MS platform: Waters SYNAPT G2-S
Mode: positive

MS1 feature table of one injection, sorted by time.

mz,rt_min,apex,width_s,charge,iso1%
379.8240,16.54,5.8e2,28,-,-
555.2450,16.54,5.5e2,40,-,-
402.7745,16.54,4.7e2,28,-,-
297.8352,16.54,4.6e2,31,-,-
275.8900,16.54,4.5e2,40,-,-
534.2923,16.54,4.5e2,35,-,-
441.2941,16.54,3.6e2,40,-,-
698.2396,16.54,3.2e2,69,-,-
637.1979,16.54,2.8e2,33,-,-
240.8831,16.60,8.9e2,56,-,-
324.8355,16.60,4.3e2,69,-,-
234.8626,16.60,4.3e2,23,-,-
336.8607,16.60,3.8e2,56,-,-
386.8035,16.60,3.6e2,64,-,-
457.7691,16.60,3.3e2,41,-,-
361.8189,16.60,2.9e2,48,-,-
307.8611,16.68,2.3e3,64,-,-
696.2329,16.68,2.0e3,28,-,-
402.8081,16.68,1.0e3,56,-,-
367.8249,16.68,7.5e2,36,-,-
385.8020,16.68,7.0e2,28,-,-
318.8581,16.68,6.3e2,40,-,-
355.8041,16.68,5.5e2,51,-,-
418.7771,16.68,5.3e2,41,-,-
429.2377,16.68,5.1e2,41,-,-
158.9649,16.68,4.7e2,25,-,-
425.7972,16.68,4.4e2,28,-,-
507.7502,16.68,4.0e2,84,-,-
555.2563,16.68,3.9e2,71,-,-
350.8937,16.68,3.8e2,56,-,-
311.8409,16.68,3.7e2,28,-,-
363.8196,16.68,3.6e2,69,-,-
356.2664,16.68,3.2e2,53,-,-
468.7547,16.68,3.0e2,56,-,-
404.7723,16.68,2.4e2,44,-,-
397.7954,16.74,5.3e2,56,-,-
613.1531,16.74,4.4e2,77,-,-
301.8418,16.74,4.4e2,41,-,-
337.8590,16.74,4.3e2,53,-,-
385.8087,16.74,4.2e2,33,-,-
566.3166,16.74,4.0e2,41,-,-
429.7709,16.74,3.9e2,23,-,-
484.1131,16.74,3.4e2,36,-,-
408.8517,16.74,2.9e2,112,-,-
434.7405,16.74,2.5e2,44,-,-
286.9206,16.74,2.4e2,51,-,-
380.7912,16.74,2.2e2,23,-,-
324.8304,16.82,5.9e2,48,-,-
347.8522,16.82,4.7e2,28,-,-
309.8661,16.82,4.4e2,33,-,-
456.7620,16.82,4.2e2,25,-,-
464.7462,16.82,2.9e2,36,-,-
466.7527,16.82,2.2e2,44,-,-
301.8476,16.88,6.6e2,64,-,-
345.8535,16.88,5.8e2,76,-,-
496.2702,16.88,5.3e2,48,-,-
311.8349,16.88,4.5e2,80,-,-
694.2197,16.88,3.9e2,40,-,-
402.7696,16.88,3.5e2,33,-,-
417.7825,16.88,3.0e2,48,-,-
258.8888,16.88,2.8e2,33,-,-
696.2411,16.93,1.9e3,35,1,36
334.8218,16.93,6.1e2,44,-,-
496.3423,16.93,5.4e2,48,-,-
470.7968,16.93,5.3e2,44,-,-
412.7974,16.93,4.8e2,87,-,-
417.7745,16.93,4.5e2,61,-,-
644.2218,16.93,4.1e2,53,-,-
308.8606,16.93,3.3e2,36,-,-
462.7785,16.93,3.2e2,25,-,-
408.8269,16.93,2.9e2,59,-,-
323.8382,16.93,2.6e2,51,-,-
414.7965,16.93,2.3e2,40,-,-
519.7326,16.93,1.7e2,15,-,-
367.8332,17.01,9.2e2,72,-,-
399.8005,17.01,8.5e2,97,-,-
561.2713,17.01,7.4e2,15,-,-
424.7928,17.01,4.4e2,40,-,-
562.2623,17.01,3.5e2,84,-,-
492.7768,17.01,3.4e2,84,-,-
638.1998,17.01,2.8e2,24,-,-
339.8331,17.07,9.3e2,100,-,-
392.8163,17.07,8.1e2,76,-,-
399.7947,17.07,5.5e2,64,-,-
469.7914,17.07,5.0e2,44,-,-
552.7461,17.07,4.6e2,48,-,-
419.7798,17.07,4.4e2,59,-,-
424.8962,17.07,3.4e2,107,-,-
453.7926,17.07,3.0e2,48,-,-
313.8790,17.07,2.2e2,41,-,-
459.8062,17.07,2.1e2,48,-,-
464.0775,17.07,2.1e2,51,-,-
389.8144,17.15,5.5e2,28,-,-
434.7793,17.15,3.9e2,76,-,-
574.2157,17.15,3.5e2,92,-,-
464.2644,17.15,3.1e2,59,-,-
544.3400,17.15,3.1e2,44,-,-
459.7948,17.15,2.4e2,36,-,-
423.7922,17.15,1.9e2,43,-,-
315.8576,17.20,3.6e2,52,-,-
357.8372,17.20,3.5e2,49,-,-
369.8388,17.20,3.5e2,44,-,-
386.8444,17.20,2.9e2,35,-,-
445.8091,17.20,2.6e2,79,-,-
411.7648,17.20,2.3e2,28,-,-
365.1084,17.28,5.1e2,24,-,-
447.8097,17.28,3.4e2,79,-,-
429.7670,17.28,2.3e2,44,-,-
403.7971,17.28,1.8e2,43,-,-
367.8430,17.28,1.7e2,43,-,-
561.2636,17.34,8.3e2,107,-,-
401.8063,17.34,5.1e2,59,-,-
474.7769,17.34,4.1e2,39,-,-
498.2873,17.34,3.5e2,69,-,-
370.0508,17.34,3.0e2,28,-,-
464.7779,17.34,3.0e2,48,-,-
558.2360,17.34,2.8e2,33,-,-
270.9151,17.34,2.3e2,44,-,-
628.2518,17.40,9.0e2,72,-,-
712.2089,17.40,5.9e2,67,-,-
292.9009,17.40,5.8e2,61,-,-
461.7710,17.40,3.2e2,20,-,-
408.7894,17.40,3.1e2,31,-,-
467.7935,17.40,3.1e2,80,-,-
305.8660,17.40,2.7e2,64,-,-
270.9787,17.40,2.2e2,36,-,-
269.8761,17.40,1.8e2,39,-,-
369.8318,17.48,9.7e2,104,-,-
520.2768,17.48,5.7e2,33,-,-
481.2852,17.48,4.1e2,44,-,-
577.2307,17.48,3.7e2,24,-,-
357.8063,17.48,3.6e2,87,-,-
355.0715,17.48,3.6e2,108,-,-
555.2396,17.48,3.4e2,39,-,-
401.7995,17.48,3.1e2,28,-,-
578.2282,17.48,2.8e2,24,-,-
712.2200,17.48,2.6e2,51,-,-
292.8986,17.53,6.9e2,67,-,-
518.3246,17.53,6.8e2,52,-,-
363.8603,17.53,4.7e2,100,-,-
431.2748,17.53,4.5e2,87,-,-
362.9260,17.53,4.2e2,84,-,-
309.8682,17.53,3.7e2,28,-,-
356.8085,17.53,2.9e2,48,-,-
527.1560,17.53,2.3e2,28,-,-
403.8054,17.53,2.3e2,36,-,-
444.7657,17.53,2.3e2,28,-,-
596.7099,17.53,2.1e2,28,-,-
289.8552,17.53,2.1e2,28,-,-
319.8582,17.53,1.9e2,39,-,-
347.8498,17.61,4.7e2,48,-,-
477.7756,17.61,4.4e2,64,-,-
613.1588,17.61,4.2e2,162,-,-
399.8102,17.61,3.1e2,31,-,-
308.8616,17.61,3.1e2,33,-,-
385.8083,17.61,2.8e2,48,-,-
425.8316,17.61,2.0e2,24,-,-
379.7917,17.61,1.9e2,44,-,-
481.2786,17.67,6.6e2,71,-,-
539.2737,17.67,6.1e2,61,-,-
561.2567,17.67,5.6e2,60,-,-
348.8853,17.67,4.2e2,95,-,-
385.8009,17.67,3.9e2,36,-,-
412.7682,17.67,3.8e2,67,-,-
629.2499,17.67,3.6e2,56,-,-
542.3190,17.67,2.8e2,56,-,-
373.8167,17.67,2.8e2,56,-,-
424.7953,17.67,2.8e2,36,-,-
462.7774,17.67,2.6e2,20,-,-
318.8526,17.67,2.5e2,51,-,-
302.8522,17.67,1.9e2,31,-,-
377.8574,17.67,1.8e2,36,-,-
329.8489,17.75,6.3e2,24,-,-
190.9345,17.75,3.7e2,79,-,-
347.8205,17.75,3.2e2,52,-,-
405.8451,17.75,2.0e2,48,-,-
526.9526,17.75,1.9e2,48,-,-
407.8257,17.81,4.9e2,79,-,-
592.2120,17.81,4.0e2,23,-,-
397.7953,17.81,2.9e2,44,-,-
518.7336,17.81,1.7e2,33,-,-
576.2348,17.86,1.4e3,148,-,-
628.2445,17.86,1.0e3,35,-,-
664.1698,17.86,4.2e2,120,-,-
262.8652,17.86,3.6e2,44,-,-
628.2558,17.94,5.9e2,84,-,-
341.8391,17.94,2.7e2,56,-,-
417.7810,17.94,2.7e2,36,-,-
371.8339,17.94,2.6e2,60,-,-
328.8800,17.94,2.2e2,59,-,-
292.8951,18.00,6.0e2,31,-,-
389.8165,18.00,5.1e2,20,-,-
428.0351,18.00,5.0e2,237,-,-
552.7493,18.00,3.3e2,51,-,-
554.2357,18.00,3.0e2,44,-,-
460.2530,18.00,2.5e2,35,-,-
441.2964,18.00,1.6e2,48,-,-
696.2403,18.08,1.3e3,28,-,-
401.8053,18.08,5.9e2,60,-,-
414.2715,18.08,5.0e2,56,-,-
